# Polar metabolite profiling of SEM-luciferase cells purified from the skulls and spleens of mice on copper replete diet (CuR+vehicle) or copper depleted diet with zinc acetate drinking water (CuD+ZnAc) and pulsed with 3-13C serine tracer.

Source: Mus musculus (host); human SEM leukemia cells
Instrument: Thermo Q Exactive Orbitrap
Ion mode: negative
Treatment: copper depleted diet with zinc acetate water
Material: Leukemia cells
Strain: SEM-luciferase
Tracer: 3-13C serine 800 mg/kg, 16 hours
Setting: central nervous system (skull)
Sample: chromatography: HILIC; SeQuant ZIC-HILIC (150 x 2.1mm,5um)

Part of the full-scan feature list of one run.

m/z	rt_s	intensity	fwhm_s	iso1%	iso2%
293.016	658	2.0e5	10	-	-
134.018	658	1.6e5	17	-	-
303.084	659	8.1e5	14	-	-
116.983	659	6.3e5	66	-	-
85.004	659	4.6e5	12	-	-
235.046	659	4.2e5	22	-	-
207.030	659	2.5e5	58	-	-
407.064	659	2.3e5	42	-	-
183.030	659	2.1e5	51	-	-
513.091	659	1.9e5	30	-	-
285.073	659	1.8e5	10	-	-
175.087	659	1.2e5	8	-	-
323.063	660	5.9e5	26	-	-
231.051	660	3.1e5	26	-	-
163.077	660	1.4e5	8	-	-
196.062	660	1.3e5	27	-	-
199.025	660	1.3e5	21	-	-
184.986	661	1.4e6	19	-	-
241.036	661	2.6e5	30	-	-
425.074	662	3.5e5	20	-	-
249.062	662	2.8e5	20	-	-
381.982	662	2.5e5	20	-	-
228.984	662	2.0e5	5	-	-
148.994	662	1.7e5	24	-	-
570.999	662	1.7e5	26	-	-
394.993	662	1.5e5	10	-	-
128.010	662	1.3e5	15	-	-
278.999	662	1.0e5	10	-	-
117.019	664	1.8e6	56	-	-
126.020	664	5.3e5	43	-	-
343.032	664	4.9e5	19	-	-
541.086	664	4.8e5	21	-	-
213.041	664	4.2e5	19	-	-
441.992	664	4.0e5	15	-	-
396.972	664	3.6e5	12	-	-
313.021	664	3.3e5	15	-	-
154.948	664	3.2e5	8	-	-
295.068	664	2.9e5	29	-	-
505.065	664	2.6e5	36	-	-
546.988	664	2.1e5	17	-	-
351.058	664	2.0e5	24	-	-
201.004	664	2.0e5	21	-	-
232.925	664	1.8e5	28	-	-
130.051	664	1.8e5	13	-	-
226.997	664	1.7e5	10	-	-
558.114	664	1.5e5	9	-	-
136.950	664	1.5e5	14	-	-
154.048	664	1.5e5	13	-	-
377.074	664	1.4e5	13	-	-
399.059	664	1.3e5	13	-	-
213.078	664	1.2e5	17	-	-
505.084	664	1.1e5	12	-	-
426.071	665	1.2e6	27	24	-
285.026	665	1.1e6	15	12	-
265.057	665	6.1e5	14	-	-
175.018	665	3.7e5	24	-	-
208.986	665	2.4e5	22	-	-
101.061	665	1.6e5	42	-	-
127.040	665	1.5e5	5	-	-
232.041	665	1.4e5	9	-	-
223.025	665	1.3e5	12	-	-
469.085	665	1.1e5	6	-	-
287.041	665	9.5e4	7	-	-
365.037	666	7.5e5	20	-	-
380.017	666	5.5e5	19	-	-
322.045	666	5.3e5	16	-	-
423.981	666	4.7e5	9	-	-
523.076	666	3.7e5	29	-	-
477.070	666	3.6e5	17	-	-
385.064	666	3.2e5	12	-	-
335.044	666	2.7e5	15	-	-
200.009	666	2.2e5	22	-	-
433.064	666	1.9e5	14	-	-
113.036	666	1.7e5	38	-	-
347.027	666	1.7e5	9	-	-
167.035	666	1.6e5	26	-	-
168.981	667	2.2e5	9	-	-
187.062	667	2.2e5	60	-	-
423.994	667	2.2e5	12	-	-
317.052	667	2.0e5	30	-	-
158.010	667	1.7e5	10	-	-
371.011	667	1.6e5	9	-	-
81.046	667	1.4e5	10	-	-
155.976	667	1.3e5	14	-	-
97.030	667	1.2e5	6	-	-
205.036	668	4.9e5	12	-	-
393.069	668	1.6e5	14	-	-
163.062	668	1.5e5	8	-	-
116.007	668	1.3e5	14	-	-
277.145	668	1.2e5	24	-	-
221.155	668	1.2e5	12	-	-
151.052	668	1.1e5	10	-	-
193.036	669	5.9e5	20	-	-
129.056	669	2.0e5	36	-	-
227.021	669	2.0e5	36	-	-
203.057	669	1.9e5	57	-	-
269.040	669	1.6e5	15	-	-
269.132	669	1.5e5	10	-	-
130.088	669	1.5e5	36	-	-
151.040	669	1.2e5	9	-	-
257.031	671	3.2e5	21	-	-
82.030	671	1.5e5	12	-	-
255.015	671	1.4e5	10	-	-
171.988	671	1.3e5	12	-	-
127.052	671	1.1e5	9	-	-
110.991	672	2.2e6	72	-	-
305.052	672	1.0e6	16	16	-
279.036	672	1.0e6	14	-	-
140.981	672	3.1e5	9	-	-
380.050	672	2.6e5	22	-	-
273.026	672	2.2e5	49	-	-
200.002	672	1.7e5	10	-	-
153.946	672	1.7e5	27	-	-
82.996	672	1.5e5	16	-	-
426.042	672	1.1e5	9	-	-
393.049	673	7.7e5	15	-	-
270.992	673	4.4e5	19	-	-
94.030	673	2.0e5	57	-	-
225.041	673	1.7e5	37	-	-
201.982	673	1.6e5	19	-	-
112.004	673	1.6e5	41	-	-
380.987	673	1.5e5	14	-	-
289.068	673	1.4e5	8	-	-
291.036	673	1.4e5	9	-	-
390.983	674	8.1e5	14	-	-
337.042	674	3.3e5	26	-	-
389.986	674	2.9e5	9	-	-
301.021	674	1.8e5	16	-	-
424.043	674	1.7e5	6	-	-
222.041	674	1.3e5	15	-	-
409.100	675	1.2e6	30	21	-
312.008	675	1.1e6	21	-	-
100.988	675	4.7e5	15	-	-
263.005	675	3.8e5	22	-	-
349.042	675	1.8e5	20	-	-
395.084	675	1.6e5	37	-	-
166.051	675	1.5e5	21	-	-
485.061	675	1.4e5	7	-	-
144.997	675	1.3e5	16	-	-
427.055	676	7.7e5	10	-	-
236.024	676	4.2e5	13	-	-
392.054	676	2.7e5	9	-	-
283.068	676	2.7e5	15	-	-
266.024	676	2.4e5	21	-	-
441.051	676	2.2e5	10	-	-
168.031	676	1.8e5	27	-	-
116.072	676	1.7e5	21	-	-
371.540	678	9.1e5	13	35	-
304.997	678	7.4e5	9	-	-
381.049	678	7.2e5	19	-	-
391.053	678	6.3e5	24	-	-
263.022	678	4.9e5	13	-	-
175.033	678	4.0e5	26	-	-
235.027	678	2.8e5	26	-	-
170.995	678	2.4e5	20	-	-
410.992	678	2.1e5	9	-	-
617.956	678	2.0e5	14	-	-
277.019	678	2.0e5	9	-	-
224.057	678	1.7e5	71	-	-
237.026	678	1.5e5	13	-	-
112.999	678	1.1e5	8	-	-
744.088	679	9.0e5	14	30	-
365.018	679	6.8e5	10	-	-
198.000	679	3.9e5	27	-	-
203.984	679	2.8e5	10	-	-
153.964	679	2.5e5	10	-	-
232.010	679	2.2e5	27	-	-
200.998	679	1.7e5	63	-	-
168.961	679	1.6e5	20	-	-
384.990	679	1.3e5	16	-	-
321.009	680	5.2e5	9	-	-
304.000	680	2.4e5	8	-	-
170.979	680	1.7e5	13	-	-
364.022	680	1.5e5	8	-	-
306.016	681	2.0e6	13	-	-
110.970	681	1.8e6	14	-	-
290.949	681	1.5e6	9	15	13
200.966	681	1.2e6	13	-	-
200.953	681	1.2e6	9	-	-
186.965	681	6.3e5	15	-	-
288.005	681	4.8e5	15	-	-
322.972	681	3.4e5	16	-	-
114.985	681	2.6e5	10	-	-
340.983	681	2.5e5	10	-	-
376.895	681	2.3e5	8	-	-
433.064	681	1.4e5	9	-	-
96.985	681	1.4e5	8	-	-
137.992	681	1.1e5	8	-	-
148.955	682	3.4e6	13	-	-
298.918	682	2.6e6	9	11	6
273.006	682	2.4e6	16	9	-
132.995	682	1.1e6	10	-	-
209.976	682	1.1e6	15	-	-
204.980	682	1.1e6	9	-	-
281.016	682	7.6e5	24	-	-
308.015	682	6.5e5	12	31	-
245.012	682	4.8e5	15	-	-
233.012	682	3.5e5	14	-	-
211.972	682	3.1e5	14	-	-
269.943	682	2.9e5	16	-	-
589.080	682	2.8e5	15	-	-
131.999	682	2.6e5	9	-	-
312.931	682	2.3e5	6	-	-
202.951	682	2.2e5	8	-	-
402.926	682	2.0e5	8	-	-
123.995	682	1.9e5	21	-	-
208.934	682	1.7e5	7	-	-
368.995	682	1.4e5	9	-	-
288.950	683	3.1e6	16	-	-
110.991	683	2.3e6	12	-	-
289.002	683	1.7e6	15	11	-
201.041	683	1.3e6	15	-	-
202.942	683	5.4e5	9	-	-
221.939	683	5.3e5	12	-	-
291.017	683	4.8e5	13	-	-
510.957	683	3.2e5	15	-	-
261.006	683	3.2e5	15	-	-
364.053	683	3.0e5	16	-	-
201.022	683	2.5e5	13	-	-
337.332	683	2.1e5	78	-	-
167.005	683	1.7e5	9	-	-
149.955	683	1.5e5	9	-	-
244.015	683	1.4e5	10	-	-
179.036	683	1.3e5	8	-	-
265.021	685	2.0e6	26	-	-
270.940	685	9.9e5	17	-	-
293.534	685	4.2e5	13	-	-
366.928	685	3.5e5	15	-	-
312.943	685	2.4e5	12	-	-
251.078	685	2.0e5	19	-	-
192.962	685	1.9e5	13	-	-
282.958	685	1.8e5	8	-	-
425.095	685	1.8e5	21	-	-
172.971	685	1.7e5	19	-	-
126.944	685	1.7e5	6	-	-
93.035	685	1.4e5	14	-	-
206.946	685	1.3e5	6	-	-
128.010	685	1.0e5	7	-	-
287.954	686	8.6e5	15	-	-
215.057	686	7.8e5	17	-	-
272.010	686	5.9e5	15	-	-
175.017	686	3.5e5	16	-	-
197.915	686	2.4e5	13	-	-
278.999	686	2.0e5	20	-	-
173.026	686	1.3e5	10	-	-
334.999	686	1.3e5	8	-	-
513.092	686	1.3e5	10	-	-
335.063	687	5.7e5	23	-	-
155.035	687	4.2e5	21	-	-
208.938	687	2.1e5	16	-	-
124.003	687	1.9e5	37	-	-
181.026	687	1.6e5	8	-	-
380.017	687	1.5e5	12	-	-
588.077	688	1.2e6	14	-	-
203.020	688	9.2e5	13	-	-
305.069	688	7.3e5	13	33	-
289.950	688	3.8e5	12	-	-
617.155	688	3.5e5	13	-	-
135.045	688	2.5e5	37	-	-
348.918	688	2.3e5	15	-	-
198.955	688	2.3e5	26	-	-
337.042	688	2.1e5	23	-	-
399.060	688	1.9e5	16	-	-
169.995	688	1.8e5	6	-	-
389.986	688	1.7e5	9	-	-
208.986	688	1.6e5	7	-	-
365.074	688	1.4e5	15	-	-
100.004	688	1.3e5	14	-	-
205.036	688	1.3e5	8	-	-
110.991	689	2.3e6	7	-	-
166.975	689	1.3e6	12	-	-
303.037	689	9.8e5	17	-	-
138.971	689	2.9e5	6	-	-
260.993	689	2.5e5	22	-	-
611.148	690	1.5e6	14	33	13
204.999	690	7.3e5	17	-	-
113.036	690	2.4e5	27	-	-
281.249	690	2.3e5	77	-	-
180.031	690	2.2e5	60	-	-
73.030	690	2.0e5	21	-	-
614.150	690	1.8e5	9	-	-
175.087	690	1.1e5	10	-	-
408.048	691	1.5e6	20	-	-
333.020	691	3.3e5	145	-	-
562.949	691	2.8e5	5	-	-
158.010	693	2.0e5	31	-	-
298.157	693	2.0e5	26	-	-
118.952	693	1.7e5	16	-	-
119.035	693	1.7e5	12	-	-
395.084	693	1.6e5	12	-	-
394.993	693	1.5e5	10	-	-
304.040	693	1.4e5	8	-	-
170.994	694	2.7e5	15	-	-
231.015	694	2.5e5	20	-	-
308.073	694	2.0e5	12	-	-
108.022	694	1.8e5	15	-	-
762.100	694	1.7e5	14	-	-
425.039	694	1.5e5	9	-	-
143.072	694	1.5e5	27	-	-
347.043	694	1.2e5	15	-	-
118.942	695	1.3e6	15	-	-
138.971	695	7.4e5	8	-	-
423.079	695	2.0e5	51	-	-
130.999	695	1.6e5	7	-	-
156.013	695	1.5e5	17	-	-
144.997	695	1.4e5	14	-	-
186.005	696	3.5e6	16	7	-
194.928	696	7.8e5	9	-	-
492.933	696	7.5e5	9	24	-
216.910	696	6.8e5	12	-	-
261.073	696	4.4e5	10	-	-
136.940	696	2.8e5	14	-	-
396.972	696	2.8e5	21	-	-
435.080	696	2.1e5	15	-	-
159.067	696	2.0e5	66	-	-
269.132	696	1.9e5	16	-	-
431.015	696	1.7e5	12	-	-
347.968	696	1.6e5	8	-	-
184.062	696	1.6e5	17	-	-
150.002	696	1.5e5	14	-	-
394.977	696	1.4e5	8	-	-
142.015	697	1.6e6	14	-	-
272.042	697	7.8e5	12	-	-
98.956	697	5.8e5	21	-	-
247.058	697	3.4e5	9	-	-
272.993	697	2.7e5	9	-	-
288.988	697	2.1e5	12	-	-
201.136	697	1.8e5	16	-	-
327.181	697	1.8e5	14	-	-
143.035	697	1.7e5	58	-	-
215.020	697	1.7e5	24	-	-
139.023	697	1.7e5	23	-	-
335.053	697	1.4e5	10	-	-
198.013	697	1.2e5	7	-	-
153.983	697	1.1e5	14	-	-
390.038	698	1.0e6	24	-	-
380.545	698	6.7e5	12	-	-
392.037	698	5.2e5	29	29	-
416.029	698	3.9e5	15	-	-
407.029	698	2.7e5	13	-	-
392.049	698	2.4e5	15	-	-
400.034	698	2.3e5	7	-	-
375.039	700	8.7e5	19	-	-
319.990	700	4.8e5	14	-	-
331.032	700	3.3e5	31	-	-
300.037	700	2.7e5	24	-	-
168.999	700	2.2e5	5	-	-
200.009	700	2.2e5	24	-	-
463.004	700	1.7e5	12	-	-
521.060	700	1.5e5	16	-	-
434.039	700	1.3e5	8	-	-
82.030	700	1.3e5	16	-	-
171.067	700	1.3e5	23	-	-
80.965	701	1.6e6	115	-	-
98.967	701	5.9e5	8	-	-
80.012	701	2.6e5	35	-	-
261.026	701	2.3e5	10	-	-
175.997	701	1.8e5	8	-	-
136.004	701	1.3e5	21	-	-
390.049	701	1.3e5	9	-	-
151.040	701	1.1e5	9	-	-
175.062	701	1.1e5	6	-	-
365.037	702	9.9e5	17	17	-
297.883	702	4.1e5	12	-	-
243.063	702	3.4e5	9	-	-
175.016	702	2.0e5	7	-	-
129.056	702	1.8e5	23	-	-
202.036	702	1.7e5	35	-	-
196.062	702	1.5e5	9	-	-
190.949	702	1.5e5	10	-	-
116.960	702	1.4e5	28	-	-
128.010	702	1.1e5	9	-	-
141.020	703	5.9e5	17	-	-
170.010	703	3.9e5	31	-	-
212.990	705	3.1e6	15	10	-
231.000	705	1.6e6	15	15	20
362.052	705	6.1e5	16	-	-
169.000	705	3.9e5	16	-	-
602.902	705	2.9e5	15	-	-
473.475	705	2.6e5	8	-	-
197.010	705	1.2e5	12	-	-
294.994	707	2.4e6	17	-	-
252.463	707	1.7e6	13	-	-
252.961	707	1.0e6	10	-	-
126.989	707	7.7e5	16	-	-
463.987	707	6.3e5	14	-	-
274.965	707	2.6e5	7	-	-
185.969	707	2.4e5	36	-	-
130.999	707	2.3e5	10	-	-
505.432	707	2.1e5	7	-	-
358.961	707	2.1e5	9	-	-
273.966	707	1.9e5	8	-	-
119.035	707	1.6e5	8	-	-
696.962	707	1.6e5	7	-	-
493.947	708	3.1e5	7	-	-
374.042	708	2.8e5	15	-	-
362.994	708	2.1e5	16	-	-
127.990	708	2.1e5	13	-	-
407.029	708	1.9e5	7	-	-
229.987	708	1.6e5	30	-	-
